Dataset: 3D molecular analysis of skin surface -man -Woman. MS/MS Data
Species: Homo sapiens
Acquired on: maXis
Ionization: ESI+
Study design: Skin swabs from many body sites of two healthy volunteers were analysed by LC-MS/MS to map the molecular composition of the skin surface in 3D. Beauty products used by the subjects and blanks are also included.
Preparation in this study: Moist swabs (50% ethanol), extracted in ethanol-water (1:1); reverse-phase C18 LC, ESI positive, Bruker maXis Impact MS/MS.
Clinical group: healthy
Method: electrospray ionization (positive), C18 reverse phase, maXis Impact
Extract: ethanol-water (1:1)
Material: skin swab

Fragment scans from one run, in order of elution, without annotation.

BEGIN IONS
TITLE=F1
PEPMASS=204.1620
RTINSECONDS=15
106.9626 62
114.0218 66
138.9632 72
157.0925 67
161.0279 100
179.0015 67
186.0068 65
186.0427 78
196.0126 65
196.1074 66
END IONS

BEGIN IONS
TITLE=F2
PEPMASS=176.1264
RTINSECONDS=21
113.0719 16
114.0551 9
115.0875 12
116.0703 9
138.1177 6
147.0323 6
157.1069 8
158.0896 14
159.0757 100
160.0808 8
END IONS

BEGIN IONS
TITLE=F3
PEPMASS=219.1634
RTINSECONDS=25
104.9061 56
120.0625 41
132.0430 47
173.1245 40
178.1184 52
197.0335 52
200.1296 42
201.1263 71
217.1022 100
217.1521 51
END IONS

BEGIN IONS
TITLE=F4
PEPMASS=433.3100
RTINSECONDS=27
167.0634 19
184.0717 20
219.1333 23
226.0811 20
228.0483 18
228.1207 100
229.1164 25
229.1436 18
269.1136 19
395.1827 21
END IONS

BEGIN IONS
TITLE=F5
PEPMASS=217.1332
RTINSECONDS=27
116.0709 100
131.0034 72
142.9966 77
167.1122 86
173.1289 84
176.1136 84
193.0094 79
199.0135 67
201.0034 77
215.0517 91
END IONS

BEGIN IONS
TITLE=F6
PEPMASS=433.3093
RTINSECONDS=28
96.9721 14
130.9965 15
136.9390 17
167.0839 13
225.1126 12
228.1201 100
229.1214 32
266.1607 18
295.1909 20
375.1482 12
END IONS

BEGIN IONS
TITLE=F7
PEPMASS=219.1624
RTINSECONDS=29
120.0821 40
132.1040 63
133.1004 42
136.9288 43
162.9832 41
173.1295 41
200.8736 46
201.1331 42
209.0616 41
217.1010 100
END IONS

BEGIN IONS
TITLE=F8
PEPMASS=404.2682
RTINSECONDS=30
84.8941 25
137.0577 24
146.9984 38
228.1200 100
230.1357 27
239.1438 30
257.1570 25
379.6521 24
384.2727 31
387.1985 44
END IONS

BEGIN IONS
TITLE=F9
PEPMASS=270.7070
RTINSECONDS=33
119.0332 41
122.0945 40
137.0996 53
143.0038 45
144.1099 45
147.0755 40
209.0816 100
226.0928 47
232.9791 40
256.2289 40
END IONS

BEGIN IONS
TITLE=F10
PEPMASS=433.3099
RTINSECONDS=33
110.9486 15
141.0044 14
178.0228 12
228.1189 100
229.1244 45
232.0627 18
275.0054 13
303.1038 16
315.1644 15
416.1562 14
END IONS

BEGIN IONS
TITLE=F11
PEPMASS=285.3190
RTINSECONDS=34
123.1302 59
146.9283 83
167.1456 66
185.1613 59
198.8225 61
205.0467 71
223.0985 66
228.1222 100
263.0302 67
283.1097 70
END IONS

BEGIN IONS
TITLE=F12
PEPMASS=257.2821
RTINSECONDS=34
141.0493 74
166.9758 96
186.0343 81
195.1190 91
197.1306 100
201.1217 74
214.1449 74
242.1453 84
243.1310 79
255.1221 74
END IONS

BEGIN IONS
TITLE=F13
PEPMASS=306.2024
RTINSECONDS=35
117.8550 80
132.1035 88
147.0755 91
165.0911 70
167.9699 100
171.9811 63
201.1302 77
239.3002 52
270.1526 84
281.0081 68
END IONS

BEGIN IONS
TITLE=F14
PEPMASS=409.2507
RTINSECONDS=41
122.0814 47
183.0983 29
188.0703 100
189.0760 30
206.1740 51
218.0035 31
278.0137 28
359.1712 31
381.2047 30
409.2552 43
END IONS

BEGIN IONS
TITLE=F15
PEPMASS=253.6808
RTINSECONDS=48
106.0487 71
120.0822 71
121.1006 71
128.9840 62
174.9851 67
175.1721 85
195.0642 100
219.2041 69
233.9860 75
251.0983 69
END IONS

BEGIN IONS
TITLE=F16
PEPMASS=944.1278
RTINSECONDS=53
472.8896 70
658.1328 78
670.4996 88
672.7585 74
691.6685 86
692.9147 100
759.1876 64
824.9905 66
858.0398 82
916.8487 72
END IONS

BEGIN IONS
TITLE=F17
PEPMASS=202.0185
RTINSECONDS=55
117.0571 39
118.0648 91
144.0886 39
146.0565 81
163.0519 47
175.0667 43
182.9603 44
186.9530 42
187.9666 44
188.0706 100
END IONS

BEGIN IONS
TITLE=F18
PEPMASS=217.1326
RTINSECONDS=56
157.0776 93
181.0871 98
190.9966 26
201.0882 100
201.1870 100
215.0490 90
END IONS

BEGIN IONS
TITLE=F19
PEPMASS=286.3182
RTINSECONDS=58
211.0896 69
212.0130 67
225.1039 90
225.2591 74
227.0788 100
238.2212 93
239.9599 79
245.0672 83
247.1308 71
284.2940 67
END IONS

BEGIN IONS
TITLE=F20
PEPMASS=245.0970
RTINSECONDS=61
135.0037 39
183.1038 100
202.1252 48
213.0749 46
216.0102 47
224.0154 43
230.0695 47
231.1242 48
243.2325 39
245.0948 59
END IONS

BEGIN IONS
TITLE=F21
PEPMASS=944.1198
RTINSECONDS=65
205.0871 98
267.0741 94
408.9981 73
530.2229 71
576.5222 100
673.9831 71
814.7911 79
841.4723 65
841.5589 81
881.9838 87
END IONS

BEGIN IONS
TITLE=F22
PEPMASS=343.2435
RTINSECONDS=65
130.0395 46
151.0165 64
162.0701 63
183.1057 100
188.0705 52
237.9971 45
250.9498 49
262.9952 65
266.1350 67
297.0577 51
END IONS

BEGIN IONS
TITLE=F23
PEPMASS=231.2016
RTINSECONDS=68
116.0688 30
118.0791 24
118.9422 27
161.9586 27
168.9827 27
181.0549 27
183.1100 100
184.1210 29
200.9979 26
229.1099 50
END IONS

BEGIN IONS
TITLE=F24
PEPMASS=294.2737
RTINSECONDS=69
123.0443 25
159.9643 27
160.1299 100
167.8953 28
227.9643 23
235.1686 26
247.0995 30
269.0387 25
276.1357 28
278.1135 29
END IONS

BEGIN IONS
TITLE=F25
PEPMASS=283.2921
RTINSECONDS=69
114.0898 91
127.1105 82
133.0959 72
163.0749 68
185.1534 77
221.1413 91
243.2294 77
253.7411 65
263.0983 100
281.2620 77
END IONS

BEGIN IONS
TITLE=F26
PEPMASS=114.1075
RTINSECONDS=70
113.0358 13
113.0993 24
114.0905 100
END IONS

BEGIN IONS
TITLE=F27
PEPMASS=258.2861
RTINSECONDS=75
132.1013 80
132.9835 96
170.1177 74
186.0047 98
187.0239 86
197.1036 68
211.0578 68
225.1516 72
239.1489 100
243.0308 68
END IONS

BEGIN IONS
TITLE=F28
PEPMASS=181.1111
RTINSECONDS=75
134.0896 70
139.0360 66
139.9621 66
140.9574 61
141.9610 61
153.0482 84
159.9723 66
162.0979 79
165.8747 100
179.0708 64
END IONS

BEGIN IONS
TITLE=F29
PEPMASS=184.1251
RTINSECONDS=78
95.0495 37
97.9663 49
101.0391 32
113.9644 36
127.0431 81
140.9479 51
141.9635 100
144.1603 16
150.8917 38
163.1079 31
END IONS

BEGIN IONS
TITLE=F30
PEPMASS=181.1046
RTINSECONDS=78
97.9032 43
97.9663 55
98.0786 37
130.9647 30
141.9610 100
142.9633 35
145.9219 41
147.0322 67
159.9740 43
173.8051 48
END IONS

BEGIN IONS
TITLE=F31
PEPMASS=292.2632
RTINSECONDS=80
148.0524 39
159.0190 37
160.1324 100
165.1220 46
182.0712 39
201.0204 34
205.0812 40
207.0639 44
230.0182 45
251.0884 42
END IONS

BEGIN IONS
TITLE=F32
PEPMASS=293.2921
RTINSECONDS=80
81.0121 38
160.1299 100
176.9254 40
182.9934 48
217.2022 57
219.0480 30
222.0152 48
222.9324 29
276.1423 35
277.1220 40
END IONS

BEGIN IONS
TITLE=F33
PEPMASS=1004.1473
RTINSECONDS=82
167.0326 26
251.0979 21
296.1562 26
300.9323 23
743.8523 22
766.9944 30
823.0600 21
823.4083 26
943.9766 100
945.0350 22
END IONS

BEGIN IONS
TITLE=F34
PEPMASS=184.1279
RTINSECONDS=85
97.9692 35
113.9644 24
123.0818 36
128.0973 12
141.9582 100
142.9895 40
144.9978 34
149.0954 42
END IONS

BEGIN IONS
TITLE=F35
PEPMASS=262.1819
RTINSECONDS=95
132.1013 61
142.0557 100
199.1090 61
211.0229 95
218.9507 66
219.9350 69
237.0307 43
243.1392 41
246.0056 38
260.2941 70
END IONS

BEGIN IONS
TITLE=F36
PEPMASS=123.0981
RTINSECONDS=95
102.0277 100
104.0051 60
104.8715 87
105.0672 79
121.0239 98
END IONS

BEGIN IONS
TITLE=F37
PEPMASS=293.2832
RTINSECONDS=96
139.0393 32
140.0327 42
140.1104 33
160.1316 100
181.0548 28
209.0704 28
211.2052 26
223.0453 29
273.2207 32
291.0852 38
END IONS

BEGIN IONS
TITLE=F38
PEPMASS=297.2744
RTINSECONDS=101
109.0992 47
123.0396 52
138.9814 46
235.0372 42
257.2452 100
279.1298 43
279.2295 41
281.2551 86
294.2513 46
295.1601 50
END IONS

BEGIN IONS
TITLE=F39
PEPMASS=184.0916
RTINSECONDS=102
97.9682 91
109.0618 58
113.9835 69
125.0590 38
137.0904 44
141.9596 100
142.9585 54
153.0284 41
155.1033 53
159.9639 42
END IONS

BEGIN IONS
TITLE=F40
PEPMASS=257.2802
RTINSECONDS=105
101.0570 75
109.0721 75
128.0183 88
140.0089 87
195.2079 77
197.0892 96
205.0638 79
219.2079 100
232.1657 85
239.1468 71
END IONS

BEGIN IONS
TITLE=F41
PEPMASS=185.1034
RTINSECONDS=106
113.9642 50
121.0675 54
128.9498 54
141.9561 100
143.9586 57
156.0263 56
160.9782 50
161.9632 50
166.0947 49
183.0997 88
END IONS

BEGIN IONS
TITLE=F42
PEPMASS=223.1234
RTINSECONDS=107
136.9877 85
139.0802 89
141.9322 69
160.9821 100
165.0883 65
172.1140 78
182.9472 73
183.9769 67
189.1332 75
221.0786 56
END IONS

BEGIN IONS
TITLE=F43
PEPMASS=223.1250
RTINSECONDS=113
112.0285 96
123.0837 89
130.9644 75
141.1674 73
146.0923 80
159.9698 77
161.9809 82
176.0287 100
182.0626 84
221.0725 77
END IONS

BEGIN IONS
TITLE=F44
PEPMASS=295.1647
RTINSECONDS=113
102.0918 47
136.0784 50
139.1128 44
160.1354 100
163.1507 44
165.0934 43
166.0832 74
217.0609 47
257.2440 47
293.2477 60
END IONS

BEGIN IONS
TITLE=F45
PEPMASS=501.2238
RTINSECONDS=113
256.2765 71
267.1286 79
285.9532 84
299.1458 100
323.2242 80
403.0899 80
411.3991 79
423.1432 82
426.1164 91
432.1602 70
END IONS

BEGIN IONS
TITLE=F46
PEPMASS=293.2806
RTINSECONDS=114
119.0526 30
130.0484 39
130.8550 31
160.1325 100
162.0544 32
166.0854 37
186.0964 32
207.0690 34
278.0961 46
291.0811 33
END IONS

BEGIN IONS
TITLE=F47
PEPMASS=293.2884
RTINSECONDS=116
114.1021 47
120.0771 41
139.0382 71
141.0442 42
160.1297 81
214.0453 39
219.0147 40
223.0325 47
273.2221 45
291.0850 100
END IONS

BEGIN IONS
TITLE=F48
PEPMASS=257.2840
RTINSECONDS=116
110.9965 100
147.0413 98
151.0402 79
185.9985 94
207.1289 87
215.0217 83
221.1167 85
237.2168 81
241.0390 79
241.1039 81
END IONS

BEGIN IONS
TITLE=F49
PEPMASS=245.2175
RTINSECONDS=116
99.0423 30
107.0466 43
123.0504 35
127.0067 43
130.0094 49
173.0104 41
185.0802 100
187.0803 35
189.0890 41
228.9921 39
END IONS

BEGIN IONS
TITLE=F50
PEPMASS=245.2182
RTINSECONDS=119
110.0176 46
115.0757 36
162.1151 54
182.0491 32
185.0779 100
199.1843 38
201.9717 37
243.0517 42
243.1230 39
243.2268 44
END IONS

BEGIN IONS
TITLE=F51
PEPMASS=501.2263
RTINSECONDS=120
155.0856 100
185.0823 91
264.7529 97
339.1219 90
346.0986 93
353.0940 93
355.7654 83
367.8900 88
488.4029 83
499.1826 80
END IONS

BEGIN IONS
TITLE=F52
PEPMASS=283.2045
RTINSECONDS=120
83.0213 69
133.0910 100
139.0426 82
177.1129 64
213.1933 60
222.0353 64
225.1081 97
229.1642 69
243.1573 68
265.0736 68
END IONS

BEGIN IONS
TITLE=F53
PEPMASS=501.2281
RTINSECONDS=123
110.0699 89
289.0848 72
299.1425 75
342.1339 85
381.2391 72
398.1508 72
460.9855 79
480.1915 100
482.2783 85
499.1779 74
END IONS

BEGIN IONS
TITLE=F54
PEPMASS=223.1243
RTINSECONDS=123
90.1133 44
93.0748 42
96.1135 55
121.0565 47
181.0785 49
181.1321 67
202.1134 49
203.0566 64
205.0237 37
221.0804 100
END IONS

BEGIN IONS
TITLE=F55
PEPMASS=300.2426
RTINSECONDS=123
133.0726 26
133.0884 60
137.0605 100
241.0240 28
252.1959 26
257.2475 37
259.0558 24
259.1070 21
265.2098 22
298.2001 23
END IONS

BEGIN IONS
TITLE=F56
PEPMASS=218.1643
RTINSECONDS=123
123.9175 37
148.1077 32
157.0846 36
158.8756 34
163.1177 34
174.0357 43
183.1017 100
184.1065 43
201.1215 36
207.9033 48
END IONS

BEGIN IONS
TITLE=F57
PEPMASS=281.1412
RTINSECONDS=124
150.0979 63
160.9946 60
205.1234 71
223.0934 100
239.0598 65
239.1367 67
253.2398 68
265.2490 61
266.2511 69
281.1451 63
END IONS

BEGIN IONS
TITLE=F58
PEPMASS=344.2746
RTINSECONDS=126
153.0498 19
153.0699 19
177.1182 22
181.0473 36
185.0787 100
193.0477 19
194.0565 21
241.0579 21
319.0303 30
327.2016 51
END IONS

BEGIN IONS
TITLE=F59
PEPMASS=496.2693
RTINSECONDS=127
126.0666 28
133.0495 44
154.0611 26
185.0820 100
209.0789 54
237.0576 24
281.0948 24
283.1398 25
311.1152 24
317.1189 32
END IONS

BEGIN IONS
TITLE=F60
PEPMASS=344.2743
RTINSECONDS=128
125.0601 22
133.0917 53
177.1116 21
181.0471 22
185.0794 100
265.9394 15
266.0302 18
327.2022 84
328.0976 17
328.2028 19
END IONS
